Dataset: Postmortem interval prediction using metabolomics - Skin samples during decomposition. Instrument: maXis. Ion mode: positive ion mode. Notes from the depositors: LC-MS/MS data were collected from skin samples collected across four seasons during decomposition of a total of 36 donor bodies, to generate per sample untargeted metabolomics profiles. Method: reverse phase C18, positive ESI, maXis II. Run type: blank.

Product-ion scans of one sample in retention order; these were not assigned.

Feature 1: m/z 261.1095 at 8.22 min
{"Mz": [261.0216, 261.1121, 261.2049],
 "intensity": [8, 100, 4]}

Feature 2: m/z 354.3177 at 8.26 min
{"Mz": [99.0634, 147.0757, 220.1671, 233.0749, 295.1673, 304.2684, 313.2053, 313.2720, 313.2982, 314.2537, 329.2382, 329.2924, 331.2451, 331.3028, 331.3611, 332.0860, 332.2996, 336.6645, 349.2916, 350.3105, 352.3659, 354.3154],
 "intensity": [9, 6, 10, 7, 4, 4, 4, 6, 10, 7, 3, 5, 15, 86, 8, 2, 34, 5, 8, 7, 6, 100]}

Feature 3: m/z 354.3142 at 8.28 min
{"Mz": [77.0088, 79.0245, 97.0761, 113.0749, 114.0762, 115.0652, 125.1070, 147.0858, 211.1547, 245.2363, 253.0925, 265.2346, 303.2690, 313.2557, 313.3070, 327.2091, 329.2955, 331.2409, 331.3008, 332.2328, 332.2928, 332.3154, 333.2974, 336.1863, 349.2915, 349.3237, 352.0757, 354.3146],
 "intensity": [9, 12, 9, 12, 9, 7, 7, 8, 5, 10, 8, 6, 9, 7, 19, 3, 11, 22, 100, 8, 15, 25, 19, 10, 6, 6, 7, 74]}

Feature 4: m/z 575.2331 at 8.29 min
{"Mz": [152.0898, 217.9725, 231.0752, 233.0816, 242.0721, 261.0844, 261.1089, 262.1030, 269.1248, 337.1049, 338.1158, 338.2306, 339.0186, 339.0953, 365.1357, 366.1010, 366.1395, 537.2061],
 "intensity": [26, 6, 19, 12, 13, 31, 52, 18, 21, 76, 5, 3, 6, 10, 100, 7, 42, 22]}

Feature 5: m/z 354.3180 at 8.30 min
{"Mz": [85.0470, 95.0091, 103.0453, 117.0729, 120.0406, 121.0645, 131.0752, 132.0880, 135.0831, 139.1520, 141.0987, 147.0861, 148.0610, 153.1644, 168.8784, 233.0202, 261.2209, 285.2577, 290.8188, 295.2783, 296.9389, 305.1038, 313.2952, 320.2746, 331.1798, 331.2153, 331.3044, 332.2361, 332.2644, 332.3064, 333.3025, 335.2998, 336.3084, 349.3010, 352.2267, 354.3188],
 "intensity": [11, 8, 5, 14, 7, 10, 6, 8, 11, 9, 6, 8, 6, 7, 4, 6, 7, 7, 6, 5, 8, 9, 24, 8, 8, 5, 100, 13, 9, 47, 7, 6, 9, 21, 8, 99]}

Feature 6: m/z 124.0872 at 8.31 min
{"Mz": [105.9551, 115.9548, 124.0848],
 "intensity": [9, 6, 100]}

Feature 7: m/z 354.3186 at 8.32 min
{"Mz": [77.0110, 89.0375, 95.0176, 96.0894, 105.0348, 111.1091, 113.0740, 117.0602, 118.0738, 145.1039, 147.0826, 183.0783, 203.1432, 225.2486, 237.0988, 251.2767, 275.2386, 295.2548, 296.3296, 303.2157, 313.2855, 314.2564, 315.3062, 325.0258, 329.2958, 331.0591, 331.2221, 331.3041, 332.1729, 332.2993, 333.2539, 333.3143, 335.3151, 349.3199, 352.2187, 352.2494],
 "intensity": [14, 15, 7, 13, 14, 13, 10, 8, 14, 9, 16, 11, 10, 7, 11, 13, 10, 10, 14, 10, 43, 8, 5, 11, 6, 4, 8, 100, 5, 66, 9, 7, 15, 12, 11, 9]}

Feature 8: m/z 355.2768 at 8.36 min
{"Mz": [91.0483, 95.0239, 105.0716, 118.0455, 183.0728, 269.0730, 310.3224, 331.3083, 332.2997, 349.2951, 353.2667],
 "intensity": [61, 58, 43, 77, 65, 100, 44, 52, 67, 33, 54]}

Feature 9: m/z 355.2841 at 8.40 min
{"Mz": [181.1627, 211.9859, 227.9447, 243.9200, 261.0718, 331.3025, 332.3233, 338.3498, 355.2812],
 "intensity": [13, 18, 14, 5, 13, 15, 26, 16, 100]}

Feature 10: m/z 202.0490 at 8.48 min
{"Mz": [180.1041, 202.0506],
 "intensity": [4, 100]}

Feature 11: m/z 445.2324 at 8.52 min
{"Mz": [107.9671, 163.0176, 179.0589, 184.8874, 233.0789, 234.7694, 259.0349, 333.1151, 359.3798, 365.1315, 390.0370, 443.3113, 443.3518, 445.2372],
 "intensity": [18, 8, 11, 12, 8, 5, 10, 11, 4, 9, 12, 15, 10, 100]}

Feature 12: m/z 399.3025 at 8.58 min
{"Mz": [190.9044, 231.0360, 233.0806, 337.1144, 399.3082],
 "intensity": [7, 11, 7, 7, 100]}

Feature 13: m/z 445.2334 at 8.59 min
{"Mz": [107.9664, 179.0688, 180.0795, 237.0813, 293.2176, 315.1235, 318.2423, 333.1045, 368.9927, 389.2140, 410.4519, 443.2149, 443.3379],
 "intensity": [30, 46, 50, 31, 29, 25, 9, 63, 11, 29, 19, 25, 100]}

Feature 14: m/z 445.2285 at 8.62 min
{"Mz": [184.8886, 216.9310, 259.0344, 343.1398, 343.1734, 384.0765, 389.1871, 443.2801, 443.3351, 443.4249, 443.6969],
 "intensity": [100, 96, 87, 35, 19, 63, 75, 24, 62, 19, 56]}

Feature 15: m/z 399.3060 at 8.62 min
{"Mz": [151.0281, 173.0836, 187.0367, 200.1767, 223.0705, 232.9771, 240.2266, 337.1054, 337.3687, 340.1108, 364.7930],
 "intensity": [50, 29, 25, 39, 23, 47, 9, 100, 14, 36, 42]}

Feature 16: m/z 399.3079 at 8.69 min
{"Mz": [95.0857, 190.8978, 199.0737, 333.8338, 337.0340, 339.1131, 341.3502, 358.1995, 380.1633, 397.2939],
 "intensity": [97, 90, 95, 100, 48, 88, 76, 55, 76, 59]}

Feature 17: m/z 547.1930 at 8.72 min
{"Mz": [184.8920, 200.9730, 204.0338, 232.0489, 233.0749, 234.0670, 234.1145, 235.1314, 249.0417, 277.1558, 282.1351, 305.0645, 305.1420, 323.1495, 324.0664, 336.9185, 337.0246, 337.1023, 338.0886, 338.1151, 339.1143, 436.2878, 492.8697, 544.5194],
 "intensity": [7, 5, 7, 6, 15, 4, 6, 7, 7, 11, 7, 5, 12, 5, 9, 6, 5, 100, 8, 17, 9, 3, 3, 10]}

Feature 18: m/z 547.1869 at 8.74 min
{"Mz": [193.0193, 194.0173, 199.0309, 205.0531, 230.9855, 231.0859, 233.0261, 233.0477, 233.0775, 233.2070, 235.0768, 235.1081, 250.1513, 261.1058, 305.1325, 331.0375, 337.0250, 337.1070, 337.1577, 337.2604, 338.1077, 339.0270, 339.1078, 446.7160, 498.2874, 545.3788],
 "intensity": [7, 3, 4, 4, 6, 3, 6, 5, 6, 3, 5, 5, 9, 6, 11, 3, 7, 100, 2, 5, 25, 5, 9, 3, 4, 4]}

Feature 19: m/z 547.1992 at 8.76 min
{"Mz": [193.0198, 233.0660, 234.0868, 235.0544, 241.8661, 247.9957, 267.1609, 283.1490, 291.8683, 305.1305, 337.1027, 338.0542, 338.1043, 340.3295, 344.2017, 379.0180, 500.4329, 529.0855],
 "intensity": [6, 15, 4, 6, 6, 4, 4, 5, 5, 6, 100, 4, 25, 6, 4, 4, 5, 4]}

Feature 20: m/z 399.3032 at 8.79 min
{"Mz": [163.0725, 261.1111, 270.1884, 337.0536, 338.1178, 397.1946, 399.2986],
 "intensity": [10, 9, 11, 16, 9, 20, 100]}

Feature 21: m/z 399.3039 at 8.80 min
{"Mz": [127.1090, 184.8836, 262.1006, 297.1349, 337.0957, 337.1215, 337.9725, 338.1062, 338.3225, 339.1101, 351.8391],
 "intensity": [63, 46, 19, 43, 100, 58, 46, 62, 44, 48, 44]}

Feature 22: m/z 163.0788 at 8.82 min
{"Mz": [105.0368, 163.0791],
 "intensity": [36, 100]}

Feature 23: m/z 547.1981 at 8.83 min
{"Mz": [90.9731, 149.0286, 208.0003, 212.9724, 233.0703, 259.0231, 301.1229, 305.1451, 333.8954, 336.9599, 337.1017, 338.0592, 338.1079, 339.1176, 339.1950, 365.1324, 366.1440, 382.3044],
 "intensity": [12, 8, 7, 12, 21, 7, 7, 8, 7, 9, 100, 8, 32, 8, 9, 7, 3, 8]}

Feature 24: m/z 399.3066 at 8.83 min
{"Mz": [97.1040, 267.1485, 299.1094, 308.1598, 334.3388, 337.1104, 339.1057, 354.7982, 397.2977],
 "intensity": [30, 33, 36, 12, 14, 100, 22, 22, 31]}

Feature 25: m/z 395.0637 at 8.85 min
{"Mz": [80.9458, 233.1263, 235.8962, 253.0407, 271.1582, 307.1943, 308.0865, 311.1746, 337.0672, 337.1068, 338.1128, 354.0481, 373.8063, 377.3288, 393.2144, 393.2776, 393.3126],
 "intensity": [26, 13, 20, 19, 19, 22, 21, 12, 16, 100, 30, 7, 17, 14, 19, 5, 7]}

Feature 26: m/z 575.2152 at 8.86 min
{"Mz": [236.1015, 249.1506, 261.0623, 261.0970, 297.1245, 337.1013, 338.0952, 339.0894, 339.1197, 365.0397, 365.0852, 365.1443, 366.1373, 532.4050],
 "intensity": [16, 8, 21, 22, 17, 76, 14, 8, 13, 4, 32, 100, 21, 13]}

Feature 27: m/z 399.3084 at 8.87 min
{"Mz": [190.9067, 223.1161, 325.1570, 337.1162, 339.1514, 358.1996, 399.3077],
 "intensity": [15, 14, 10, 17, 4, 9, 100]}

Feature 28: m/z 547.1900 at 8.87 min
{"Mz": [98.9413, 234.1131, 239.2867, 285.1303, 305.1341, 323.8105, 324.1420, 325.1906, 337.0242, 337.0449, 337.1048, 337.7815, 338.1089, 339.0728, 479.0113],
 "intensity": [10, 13, 11, 9, 11, 12, 12, 11, 10, 10, 100, 5, 24, 9, 12]}

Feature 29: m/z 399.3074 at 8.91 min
{"Mz": [231.0261, 337.0428, 337.0983, 339.1059, 361.3451],
 "intensity": [66, 72, 100, 62, 94]}

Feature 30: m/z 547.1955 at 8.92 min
{"Mz": [233.0280, 233.0858, 305.1363, 337.0058, 337.1059, 338.1107, 338.9318, 339.0812, 339.1045, 341.0071, 365.1501, 366.7369, 452.1016],
 "intensity": [11, 17, 4, 6, 100, 21, 4, 9, 8, 10, 9, 3, 6]}
